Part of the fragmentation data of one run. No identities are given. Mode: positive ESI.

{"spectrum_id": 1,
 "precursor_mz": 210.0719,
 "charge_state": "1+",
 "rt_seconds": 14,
 "mz": [75.9079, 84.0932, 100.0241, 118.0350, 128.0191, 129.0201, 146.0297, 175.9997],
 "intensity": [24, 27, 110, 190, 999, 40, 945, 26]}

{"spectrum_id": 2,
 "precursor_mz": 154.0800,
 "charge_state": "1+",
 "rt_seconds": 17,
 "mz": [58.0661, 67.0157, 70.9800, 82.0138, 84.0114, 88.9899, 95.0098, 100.0243, 102.0219, 109.0759, 110.0838, 112.0063, 114.0401, 124.8988, 130.0168, 140.8259, 154.0837],
 "intensity": [22, 386, 102, 489, 240, 25, 25, 396, 139, 151, 27, 315, 27, 23, 308, 28, 999]}

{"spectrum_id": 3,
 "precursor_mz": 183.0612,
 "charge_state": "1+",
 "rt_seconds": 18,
 "mz": [68.9824, 73.0754, 82.0139, 100.0242, 110.0087, 111.0098, 113.9637, 128.0192, 129.0198, 179.9743],
 "intensity": [114, 24, 272, 147, 903, 38, 176, 999, 29, 26]}

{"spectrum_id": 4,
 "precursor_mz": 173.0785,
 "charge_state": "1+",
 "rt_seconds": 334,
 "mz": [73.0676, 86.0964, 88.0273, 101.8487, 132.1015, 173.0787],
 "intensity": [65, 999, 75, 78, 106, 181]}

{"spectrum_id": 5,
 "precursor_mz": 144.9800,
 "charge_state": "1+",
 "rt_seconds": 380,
 "mz": [62.9294, 103.9556, 121.9660, 144.9823],
 "intensity": [180, 999, 337, 136]}

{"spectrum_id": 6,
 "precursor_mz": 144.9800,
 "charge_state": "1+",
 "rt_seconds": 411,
 "mz": [62.9295, 103.9556, 121.9662, 144.9822],
 "intensity": [170, 999, 392, 254]}

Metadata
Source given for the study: environmental samples
Instrument: Q Exactive
Preparation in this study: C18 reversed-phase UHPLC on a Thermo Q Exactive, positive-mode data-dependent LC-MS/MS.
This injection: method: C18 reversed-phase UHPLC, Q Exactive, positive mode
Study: EMP 500 Metabolomics
